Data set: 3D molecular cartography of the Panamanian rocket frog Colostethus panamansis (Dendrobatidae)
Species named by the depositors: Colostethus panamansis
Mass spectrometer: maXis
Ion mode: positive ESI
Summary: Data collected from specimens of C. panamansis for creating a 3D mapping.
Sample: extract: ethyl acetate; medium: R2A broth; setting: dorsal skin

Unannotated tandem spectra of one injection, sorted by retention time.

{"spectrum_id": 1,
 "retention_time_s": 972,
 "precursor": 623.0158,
 "msms": [[559.019, 5], [558.016, 36], [541.009, 15], [540.005, 100], [478.983, 5], [477.989, 44], [475.995, 25], [457.984, 6], [455.988, 22], [415.972, 14], [413.978, 18], [395.968, 6], [393.970, 30], [373.963, 5], [353.955, 4], [352.941, 4], [351.960, 10], [333.950, 5], [331.953, 14], [329.957, 5], [311.948, 5], [309.952, 4], [290.924, 4], [289.940, 7], [287.946, 5], [274.931, 4], [269.936, 5], [245.934, 5]]}

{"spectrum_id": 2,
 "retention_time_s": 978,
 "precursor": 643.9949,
 "msms": [[623.661, 48], [622.033, 53], [602.025, 100], [598.648, 37], [582.894, 33], [582.023, 56], [540.004, 36], [519.036, 34], [507.283, 48], [498.986, 41], [494.690, 36], [429.996, 39], [384.784, 34], [375.938, 40], [373.957, 34], [355.814, 53], [304.200, 50], [283.071, 40], [269.968, 40], [244.925, 32]]}

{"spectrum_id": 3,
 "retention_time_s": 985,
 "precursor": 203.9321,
 "msms": [[186.936, 57], [186.058, 14], [185.930, 66], [184.954, 49], [181.030, 14], [177.913, 26], [173.067, 12], [172.004, 17], [167.916, 100], [166.946, 11], [165.921, 17], [165.901, 21], [153.953, 17], [150.919, 19], [149.905, 21], [148.934, 14], [146.969, 18], [124.017, 17]]}

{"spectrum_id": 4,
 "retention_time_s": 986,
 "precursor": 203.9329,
 "msms": [[201.923, 20], [187.926, 20], [186.963, 28], [185.927, 100], [184.954, 94], [183.909, 30], [168.951, 35], [168.924, 40], [167.920, 97], [166.947, 33], [162.907, 22], [161.909, 27], [161.102, 21], [150.903, 24], [149.905, 96], [122.971, 32]]}

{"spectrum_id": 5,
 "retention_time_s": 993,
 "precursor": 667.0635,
 "msms": [[624.038, 3], [623.039, 12], [622.030, 100], [558.017, 3], [540.005, 10], [456.996, 2]]}

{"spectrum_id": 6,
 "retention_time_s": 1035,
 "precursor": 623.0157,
 "msms": [[559.021, 5], [558.017, 35], [541.008, 13], [540.006, 100], [478.991, 5], [477.989, 40], [475.994, 26], [457.981, 8], [455.987, 24], [415.974, 13], [413.977, 18], [395.966, 4], [393.971, 25], [373.963, 6], [353.955, 6], [352.945, 4], [351.959, 11], [333.950, 5], [331.954, 13], [329.958, 4], [311.946, 5], [309.951, 5], [291.939, 5], [290.928, 6], [289.941, 8], [287.948, 4], [269.937, 6]]}

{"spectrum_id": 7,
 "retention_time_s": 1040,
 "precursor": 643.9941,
 "msms": [[617.840, 55], [602.074, 100], [602.008, 38], [589.775, 38], [540.018, 56], [528.253, 38], [454.961, 38], [410.720, 42], [290.031, 51], [266.967, 41]]}

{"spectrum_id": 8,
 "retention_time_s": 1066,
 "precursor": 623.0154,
 "msms": [[559.017, 4], [558.017, 35], [541.009, 13], [540.006, 100], [478.988, 6], [477.989, 44], [475.994, 25], [457.985, 6], [455.986, 24], [415.973, 14], [413.977, 14], [395.962, 4], [393.970, 25], [373.965, 5], [353.952, 6], [351.960, 11], [333.949, 6], [331.953, 14], [329.959, 5], [291.940, 6], [290.926, 6], [289.941, 10], [287.948, 7], [274.930, 5], [269.936, 7], [125.991, 4]]}

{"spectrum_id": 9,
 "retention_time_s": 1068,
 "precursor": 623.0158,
 "msms": [[559.019, 5], [558.018, 31], [541.010, 10], [540.005, 100], [478.989, 5], [477.989, 36], [475.994, 21], [457.983, 6], [455.988, 19], [415.972, 13], [413.977, 15], [395.966, 5], [393.971, 20], [373.965, 4], [353.955, 5], [351.962, 8], [331.952, 13], [329.957, 4], [311.945, 4], [291.939, 5], [290.928, 5], [289.943, 6], [287.948, 4], [269.936, 4]]}

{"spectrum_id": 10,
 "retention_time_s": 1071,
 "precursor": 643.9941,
 "msms": [[603.030, 100], [586.913, 69], [575.709, 83], [564.709, 78], [538.827, 66], [496.786, 93], [454.888, 64], [354.869, 62], [267.261, 73], [265.070, 97]]}

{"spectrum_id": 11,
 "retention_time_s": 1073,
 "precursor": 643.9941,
 "msms": [[635.711, 59], [556.810, 50], [543.745, 50], [542.733, 100], [464.766, 55], [452.118, 64], [430.825, 47], [353.980, 45], [214.890, 48]]}

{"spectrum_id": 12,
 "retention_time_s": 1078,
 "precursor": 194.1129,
 "msms": [[176.946, 3], [171.020, 4], [169.033, 3], [160.991, 4], [157.082, 3], [151.040, 3], [148.935, 3], [136.046, 25], [135.042, 100], [135.004, 3], [134.065, 5], [133.057, 4], [132.965, 3], [131.085, 4], [130.985, 4], [130.939, 4], [118.037, 3], [112.963, 3], [109.049, 4], [107.048, 60], [106.079, 4], [105.081, 4], [98.057, 3]]}

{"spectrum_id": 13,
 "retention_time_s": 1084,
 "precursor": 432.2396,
 "msms": [[416.102, 10], [388.175, 14], [388.151, 11], [387.195, 20], [360.751, 9], [314.860, 9], [313.235, 13], [296.239, 11], [295.214, 12], [268.996, 11], [253.110, 9], [249.164, 32], [233.051, 9], [221.163, 27], [207.126, 10], [187.141, 9], [183.133, 11], [182.128, 74], [169.105, 9], [166.061, 11], [140.072, 9], [138.080, 9], [137.071, 100], [134.956, 9], [125.068, 16], [109.043, 22], [103.119, 10], [96.995, 9]]}

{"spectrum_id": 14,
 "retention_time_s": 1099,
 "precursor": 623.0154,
 "msms": [[559.022, 5], [558.018, 32], [541.008, 13], [540.006, 100], [478.984, 5], [477.988, 39], [475.993, 24], [457.982, 7], [455.988, 20], [415.972, 11], [413.976, 18], [395.964, 4], [393.971, 24], [373.964, 5], [351.961, 8], [349.965, 5], [333.952, 4], [331.954, 13], [291.939, 4], [289.941, 8], [287.945, 5], [269.936, 5]]}

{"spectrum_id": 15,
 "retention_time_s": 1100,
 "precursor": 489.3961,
 "msms": [[471.198, 6], [446.345, 18], [445.352, 28], [444.349, 100], [442.336, 6], [427.341, 7], [391.237, 6], [387.324, 6], [369.303, 6], [341.142, 8], [327.151, 5], [312.809, 9], [306.025, 6], [261.998, 7], [255.118, 6], [246.082, 8], [205.078, 8], [197.033, 6], [191.065, 5], [190.044, 6], [177.091, 7], [167.942, 5], [165.088, 8], [129.058, 6], [119.013, 6], [95.083, 6]]}

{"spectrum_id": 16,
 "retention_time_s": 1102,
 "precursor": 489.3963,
 "msms": [[471.387, 5], [446.353, 16], [445.348, 40], [444.349, 100], [426.344, 12], [405.199, 6], [386.127, 5], [371.085, 5], [301.069, 6], [296.099, 10], [284.015, 5], [270.980, 7], [251.132, 9], [223.090, 5], [200.901, 6], [185.040, 9], [179.107, 6], [173.074, 6], [169.156, 7], [163.032, 5], [149.101, 7], [115.007, 6], [100.039, 8]]}

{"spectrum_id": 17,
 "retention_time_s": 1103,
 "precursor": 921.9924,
 "msms": [[896.447, 54], [830.219, 54], [663.341, 70], [654.814, 82], [647.107, 56], [634.078, 61], [633.640, 66], [622.020, 77], [591.647, 58], [585.074, 56], [528.045, 50], [452.727, 71], [450.245, 60], [449.264, 67], [382.190, 61], [365.126, 66], [351.215, 56], [348.979, 64], [319.104, 50], [303.240, 53], [301.219, 67], [267.138, 59], [229.055, 71], [173.088, 64], [132.982, 52], [111.084, 100]]}

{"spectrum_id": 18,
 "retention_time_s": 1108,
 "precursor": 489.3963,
 "msms": [[489.403, 44], [447.331, 5], [446.346, 30], [445.348, 12], [444.348, 100], [426.341, 14], [376.857, 5], [374.947, 8], [369.287, 5], [314.910, 5], [305.249, 5], [279.092, 5], [274.021, 5], [273.059, 5], [267.128, 6], [267.084, 6], [235.996, 5], [230.896, 11], [220.105, 6], [211.095, 5], [209.131, 5], [209.109, 5], [194.974, 6], [191.030, 8], [179.181, 5], [163.113, 6], [117.031, 6]]}

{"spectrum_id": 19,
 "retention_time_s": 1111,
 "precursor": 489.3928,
 "msms": [[487.381, 6], [446.350, 21], [446.279, 7], [445.359, 17], [444.350, 100], [385.174, 4], [369.701, 5], [313.136, 5], [299.049, 5], [298.138, 5], [296.098, 4], [256.011, 5], [241.120, 4], [234.026, 4], [199.042, 8], [188.888, 4], [162.048, 6], [139.074, 6]]}

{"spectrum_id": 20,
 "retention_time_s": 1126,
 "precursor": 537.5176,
 "msms": [[535.318, 6], [460.275, 4], [414.308, 5], [351.167, 4], [335.094, 4], [335.039, 3], [311.310, 5], [310.306, 5], [307.127, 4], [301.313, 5], [300.306, 3], [299.306, 12], [291.087, 4], [283.278, 14], [282.280, 100], [282.017, 3], [281.296, 17], [271.273, 3], [228.989, 4], [225.006, 4], [216.182, 3], [193.007, 4], [192.032, 3], [181.084, 3], [171.020, 5], [167.075, 3], [147.050, 3], [129.101, 3]]}

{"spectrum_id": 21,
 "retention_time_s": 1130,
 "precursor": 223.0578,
 "msms": [[211.011, 14], [210.014, 18], [209.010, 70], [207.033, 100], [190.997, 31], [165.995, 12], [163.116, 13], [160.979, 16], [157.015, 14], [155.978, 13], [142.132, 13], [123.086, 17], [121.064, 19]]}

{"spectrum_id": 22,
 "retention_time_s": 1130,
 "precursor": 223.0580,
 "msms": [[209.070, 16], [209.012, 100], [207.033, 93], [202.966, 20], [198.115, 22], [191.003, 46], [183.064, 15], [179.962, 16], [169.028, 16], [157.977, 19], [115.053, 17], [102.945, 18]]}

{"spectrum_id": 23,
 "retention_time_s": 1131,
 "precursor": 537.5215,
 "msms": [[433.261, 3], [355.139, 3], [351.208, 3], [320.073, 3], [316.141, 3], [310.312, 8], [309.325, 3], [309.211, 3], [299.304, 7], [286.045, 3], [284.278, 2], [283.281, 27], [283.024, 3], [282.278, 100], [282.217, 3], [281.296, 11], [281.107, 3], [271.274, 4], [267.264, 3], [264.109, 2], [255.249, 4], [254.242, 7], [211.153, 3], [209.071, 3], [193.083, 6], [182.196, 3], [178.056, 3], [163.075, 3]]}

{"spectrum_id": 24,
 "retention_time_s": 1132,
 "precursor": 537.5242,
 "msms": [[535.279, 4], [520.526, 2], [447.188, 3], [360.856, 2], [350.199, 2], [328.353, 2], [311.299, 3], [310.313, 5], [309.344, 2], [300.307, 4], [299.302, 13], [283.284, 20], [282.278, 100], [281.292, 16], [276.166, 2], [271.272, 4], [270.009, 3], [254.250, 9], [253.139, 5], [229.049, 3], [216.034, 2], [158.068, 3], [158.039, 3], [153.087, 3], [145.089, 2], [138.104, 3], [132.100, 2], [124.092, 3]]}

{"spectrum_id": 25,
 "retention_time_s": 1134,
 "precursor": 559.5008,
 "msms": [[557.240, 62], [517.266, 96], [486.259, 69], [472.075, 60], [341.144, 63], [325.171, 64], [319.158, 66], [303.059, 67], [281.297, 59], [277.191, 64], [262.117, 65], [256.939, 75], [239.121, 62], [238.076, 86], [225.037, 72], [213.076, 82], [208.023, 65], [195.126, 64], [182.055, 69], [175.113, 100], [157.122, 88], [121.069, 85]]}

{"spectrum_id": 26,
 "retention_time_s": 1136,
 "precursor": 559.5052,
 "msms": [[559.513, 100], [515.240, 4], [502.486, 5], [347.108, 4], [323.070, 5], [313.051, 6], [305.160, 4], [298.991, 4], [282.089, 4], [276.166, 6], [269.139, 5], [243.130, 5], [235.139, 4], [223.061, 4], [223.009, 6], [217.134, 5], [212.090, 5], [208.089, 5], [208.059, 5], [204.961, 4], [201.021, 4], [151.969, 4], [137.132, 5], [123.041, 6], [117.091, 5]]}

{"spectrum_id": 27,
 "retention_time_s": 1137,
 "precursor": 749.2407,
 "msms": [[747.196, 66], [733.349, 57], [703.262, 52], [702.389, 47], [660.285, 45], [659.262, 100], [599.303, 61], [458.909, 53], [451.094, 42], [389.258, 52], [368.986, 45], [359.091, 45], [355.138, 59], [316.781, 48], [311.137, 62], [300.192, 55], [297.158, 66], [293.159, 44], [279.023, 42], [251.127, 41], [237.181, 45], [227.088, 46], [225.081, 47], [203.099, 44], [198.994, 45], [191.144, 47], [137.060, 44], [126.063, 72]]}

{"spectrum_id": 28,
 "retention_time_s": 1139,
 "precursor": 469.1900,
 "msms": [[452.229, 44], [451.246, 43], [423.219, 56], [405.283, 54], [386.129, 52], [355.213, 48], [349.021, 62], [308.027, 77], [295.168, 45], [281.160, 48], [237.114, 44], [203.079, 92], [153.095, 48], [137.041, 76], [121.103, 53], [117.095, 100]]}

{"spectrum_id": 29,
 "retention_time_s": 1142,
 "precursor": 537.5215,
 "msms": [[333.163, 3], [310.306, 7], [300.304, 6], [299.303, 23], [286.049, 2], [284.292, 3], [283.283, 22], [282.278, 100], [281.295, 19], [254.245, 5], [223.061, 3]]}

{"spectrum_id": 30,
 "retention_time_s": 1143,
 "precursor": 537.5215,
 "msms": [[310.307, 3], [300.313, 3], [299.304, 14], [283.283, 23], [282.278, 100], [281.295, 11], [254.246, 5]]}

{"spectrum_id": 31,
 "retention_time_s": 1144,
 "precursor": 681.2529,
 "msms": [[678.181, 15], [639.357, 14], [636.263, 20], [635.259, 54], [608.383, 20], [592.280, 39], [591.279, 100], [589.268, 40], [545.262, 18], [497.203, 14], [383.170, 16], [367.205, 15], [333.159, 14], [321.240, 14], [319.192, 15], [288.118, 14], [281.058, 16], [255.119, 16], [242.970, 19], [241.138, 18], [227.204, 13], [182.052, 18], [177.109, 14], [176.963, 18], [149.060, 14], [125.062, 24], [99.092, 17], [97.104, 20]]}

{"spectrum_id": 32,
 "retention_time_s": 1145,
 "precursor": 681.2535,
 "msms": [[679.449, 44], [635.251, 38], [592.282, 42], [591.283, 100], [561.045, 16], [551.335, 21], [433.228, 16], [421.262, 17], [371.120, 19], [334.202, 15], [309.171, 19], [307.184, 17], [296.111, 15], [294.180, 15], [281.293, 15], [277.133, 15], [264.215, 16], [229.126, 18], [227.142, 17], [208.115, 19], [207.153, 18], [203.031, 16], [196.068, 16], [195.068, 24], [177.055, 19], [164.005, 14], [143.072, 25], [137.057, 21]]}

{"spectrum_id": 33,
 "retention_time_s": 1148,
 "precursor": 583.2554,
 "msms": [[581.358, 48], [558.023, 54], [523.125, 32], [488.033, 35], [429.168, 33], [411.184, 39], [345.972, 44], [338.244, 51], [323.014, 34], [321.233, 43], [313.333, 41], [304.201, 33], [301.114, 36], [293.246, 35], [293.129, 31], [283.111, 33], [277.228, 53], [267.147, 40], [265.105, 46], [251.095, 38], [225.104, 33], [198.865, 44], [190.068, 41], [179.045, 34], [171.110, 37], [123.042, 100], [115.079, 47], [109.103, 38]]}

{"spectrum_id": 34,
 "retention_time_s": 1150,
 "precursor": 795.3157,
 "msms": [[793.372, 33], [777.072, 41], [750.367, 32], [749.337, 78], [706.356, 36], [705.341, 100], [493.346, 41], [443.204, 38], [420.197, 35], [417.187, 36], [402.221, 54], [364.979, 39], [364.285, 34], [333.204, 36], [333.165, 42], [295.142, 49], [288.167, 38], [287.147, 57], [279.202, 39], [252.125, 42], [249.115, 68], [237.112, 47], [212.149, 37], [209.127, 38], [182.055, 48], [181.078, 77], [123.084, 57], [111.040, 38]]}

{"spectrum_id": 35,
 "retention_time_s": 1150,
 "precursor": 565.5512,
 "msms": [[565.555, 11], [563.338, 8], [562.322, 6], [537.217, 6], [516.260, 6], [477.206, 14], [363.329, 6], [327.343, 15], [325.311, 7], [313.163, 8], [311.319, 10], [310.312, 100], [309.321, 27], [300.320, 10], [299.301, 27], [295.151, 8], [291.170, 6], [283.279, 7], [282.275, 82], [282.240, 8], [281.289, 10], [267.076, 6], [265.243, 6], [249.147, 11], [212.095, 7], [173.083, 6], [140.909, 10], [126.092, 6]]}

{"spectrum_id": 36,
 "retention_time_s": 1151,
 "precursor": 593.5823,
 "msms": [[591.525, 6], [591.362, 5], [381.276, 5], [379.326, 5], [363.769, 6], [357.058, 6], [347.148, 6], [339.181, 5], [328.341, 9], [327.340, 23], [312.322, 6], [311.309, 18], [310.311, 100], [309.325, 21], [308.296, 6], [303.092, 5], [295.148, 7], [284.122, 5], [283.144, 5], [277.143, 5], [275.233, 5], [255.119, 6], [250.977, 5], [237.105, 5], [189.018, 6], [163.075, 5], [146.104, 5], [109.105, 6]]}

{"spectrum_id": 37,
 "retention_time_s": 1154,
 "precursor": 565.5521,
 "msms": [[563.474, 7], [563.381, 13], [563.321, 7], [535.239, 7], [522.194, 7], [519.289, 8], [477.227, 10], [360.091, 9], [359.189, 8], [327.339, 15], [322.320, 6], [321.244, 10], [312.305, 8], [311.350, 9], [311.313, 23], [310.310, 89], [309.323, 22], [299.304, 44], [283.280, 24], [283.080, 8], [282.280, 100], [282.216, 8], [281.295, 27], [255.191, 7], [236.098, 7], [225.087, 8], [195.068, 8], [158.959, 7]]}

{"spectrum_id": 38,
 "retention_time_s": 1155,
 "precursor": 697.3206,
 "msms": [[651.328, 55], [641.323, 56], [513.347, 56], [437.171, 64], [401.177, 84], [377.161, 56], [373.232, 65], [360.182, 88], [358.166, 64], [350.354, 54], [314.203, 74], [288.036, 61], [265.179, 58], [255.117, 84], [237.144, 61], [227.141, 53], [223.096, 100], [206.118, 53], [198.088, 95], [197.133, 64], [187.109, 69], [184.177, 53], [183.093, 62], [143.083, 55], [139.113, 86], [123.039, 85], [118.082, 69], [103.121, 58]]}

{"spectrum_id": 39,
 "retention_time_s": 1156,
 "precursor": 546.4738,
 "msms": [[528.475, 100], [504.414, 37], [471.322, 37], [349.231, 33], [335.240, 34], [315.192, 36], [314.818, 41], [310.150, 38], [296.182, 32], [286.133, 31], [283.115, 32], [269.222, 31], [267.153, 36], [265.074, 30], [252.131, 34], [243.213, 37], [235.194, 38], [213.149, 32], [195.136, 41], [193.202, 33], [191.068, 30], [169.010, 32], [164.989, 42], [163.145, 32], [153.086, 33], [133.102, 45], [133.073, 32], [112.080, 30]]}

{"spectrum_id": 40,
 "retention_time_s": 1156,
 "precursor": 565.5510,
 "msms": [[563.426, 5], [491.984, 6], [443.211, 6], [365.188, 5], [327.336, 23], [322.307, 7], [311.319, 12], [310.311, 100], [309.325, 16], [308.298, 6], [303.062, 6], [299.316, 17], [284.280, 9], [283.286, 16], [282.281, 94], [281.296, 20], [268.128, 7], [263.141, 5], [224.083, 5], [207.107, 5], [207.061, 6], [198.181, 5], [181.085, 8], [173.087, 8], [140.958, 9], [139.037, 5], [137.054, 5], [103.122, 6]]}

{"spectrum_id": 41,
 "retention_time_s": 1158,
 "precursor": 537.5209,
 "msms": [[310.309, 6], [309.326, 2], [300.309, 5], [299.306, 18], [284.283, 2], [283.280, 16], [282.278, 100], [281.294, 18], [254.248, 8]]}

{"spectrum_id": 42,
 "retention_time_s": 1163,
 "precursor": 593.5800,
 "msms": [[573.061, 3], [547.294, 7], [500.474, 3], [395.204, 3], [383.257, 3], [362.280, 3], [351.329, 4], [349.230, 3], [328.342, 7], [327.337, 24], [319.325, 3], [311.312, 20], [310.309, 100], [309.328, 24], [308.289, 8], [299.303, 3], [296.231, 3], [282.281, 7], [277.094, 3], [248.999, 3], [247.240, 3], [242.212, 3], [219.026, 4], [192.160, 3], [191.029, 3], [153.128, 4], [125.058, 4], [102.089, 3]]}

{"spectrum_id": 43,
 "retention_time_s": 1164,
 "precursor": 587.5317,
 "msms": [[585.527, 83], [558.018, 97], [531.260, 42], [461.238, 39], [391.236, 54], [382.948, 54], [367.154, 46], [363.257, 48], [352.212, 41], [335.215, 50], [322.307, 88], [321.244, 51], [319.218, 43], [310.321, 54], [304.126, 58], [299.098, 55], [287.157, 100], [279.122, 42], [260.072, 66], [231.099, 54], [200.859, 41], [178.128, 48], [173.081, 39], [135.002, 57], [115.070, 45], [111.078, 57], [99.080, 89], [95.089, 50]]}

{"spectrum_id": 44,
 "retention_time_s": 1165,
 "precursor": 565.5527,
 "msms": [[563.287, 4], [562.528, 5], [522.265, 4], [521.359, 4], [423.124, 4], [412.208, 3], [368.199, 3], [337.174, 4], [328.338, 4], [327.335, 18], [326.316, 6], [322.303, 4], [311.315, 28], [310.309, 100], [309.325, 18], [308.303, 7], [299.306, 12], [283.279, 16], [282.277, 89], [282.170, 4], [281.292, 19], [281.082, 4], [267.123, 4], [244.131, 3], [239.096, 4], [195.099, 5], [163.151, 4], [121.063, 4]]}

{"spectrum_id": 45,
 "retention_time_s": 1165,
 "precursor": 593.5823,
 "msms": [[591.519, 3], [591.407, 3], [591.283, 13], [575.566, 3], [547.292, 8], [542.488, 3], [517.280, 3], [391.161, 3], [387.265, 3], [366.143, 5], [329.343, 3], [328.343, 4], [327.333, 17], [321.235, 3], [321.163, 4], [311.312, 23], [310.310, 100], [310.247, 3], [309.326, 21], [298.133, 3], [281.071, 4], [253.108, 3], [229.059, 3], [193.083, 4], [178.139, 3], [177.071, 3], [175.035, 3], [152.122, 3]]}

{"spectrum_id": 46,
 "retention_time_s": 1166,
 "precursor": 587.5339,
 "msms": [[585.542, 34], [558.021, 100], [504.439, 30], [489.491, 28], [475.984, 38], [469.249, 32], [425.156, 32], [349.207, 36], [336.155, 36], [333.243, 28], [332.227, 30], [322.319, 51], [307.146, 32], [259.898, 30], [257.152, 29], [249.132, 44], [237.106, 35], [226.035, 33], [209.183, 29], [200.131, 36], [197.076, 28], [193.124, 37], [191.073, 27], [140.068, 54], [139.062, 30], [126.075, 36], [115.087, 37], [95.086, 33]]}

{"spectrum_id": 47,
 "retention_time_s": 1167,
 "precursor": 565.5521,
 "msms": [[562.527, 4], [523.293, 3], [522.276, 3], [508.322, 3], [500.146, 4], [347.190, 3], [341.025, 3], [328.345, 8], [327.332, 19], [311.312, 26], [310.310, 73], [309.324, 16], [308.333, 3], [308.295, 8], [300.309, 7], [299.305, 19], [298.963, 3], [297.110, 5], [288.206, 3], [283.279, 13], [282.278, 100], [281.297, 15], [237.094, 4], [209.075, 7], [207.208, 3], [181.080, 4], [132.102, 3], [123.036, 4]]}

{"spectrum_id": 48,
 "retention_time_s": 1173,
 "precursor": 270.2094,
 "msms": [[245.066, 4], [242.128, 4], [230.128, 8], [226.165, 19], [225.160, 100], [224.131, 8], [211.149, 4], [208.152, 6], [207.149, 29], [206.117, 5], [197.129, 4], [170.093, 4], [169.088, 8], [168.100, 31], [150.092, 9], [145.092, 8], [140.105, 8], [127.099, 6], [126.089, 5], [124.110, 4], [112.076, 5], [98.060, 7]]}

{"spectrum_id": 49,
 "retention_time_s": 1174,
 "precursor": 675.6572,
 "msms": [[673.583, 5], [560.522, 5], [559.530, 6], [432.257, 6], [369.240, 5], [340.353, 8], [339.348, 13], [338.340, 100], [337.233, 5], [321.312, 40], [303.303, 26], [299.154, 5], [268.263, 7], [251.241, 6], [240.231, 6], [233.223, 5], [212.199, 5], [198.184, 7], [193.190, 5], [184.171, 6], [181.158, 6], [153.122, 6], [137.134, 6], [135.116, 7], [126.109, 5], [111.115, 13], [109.102, 5], [100.076, 5]]}

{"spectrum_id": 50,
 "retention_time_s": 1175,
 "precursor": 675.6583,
 "msms": [[559.524, 9], [390.278, 4], [340.359, 9], [339.345, 13], [338.340, 100], [322.320, 12], [321.313, 33], [304.308, 4], [303.301, 17], [295.150, 4], [282.280, 6], [268.262, 12], [254.250, 8], [247.243, 5], [219.209, 6], [195.176, 6], [191.177, 5], [184.168, 13], [167.142, 6], [163.144, 5], [150.137, 4], [139.115, 7], [128.107, 5], [123.044, 6], [114.090, 8], [111.117, 6], [109.103, 4], [96.088, 4]]}

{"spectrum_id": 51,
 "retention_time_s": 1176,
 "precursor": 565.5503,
 "msms": [[562.513, 3], [477.248, 2], [477.206, 3], [360.316, 2], [328.349, 2], [327.338, 17], [312.316, 6], [311.314, 16], [310.309, 92], [309.323, 12], [300.305, 3], [299.309, 11], [284.286, 5], [283.282, 25], [282.279, 100], [281.296, 4], [279.114, 3], [267.106, 2], [229.054, 5], [137.094, 4], [97.073, 2]]}
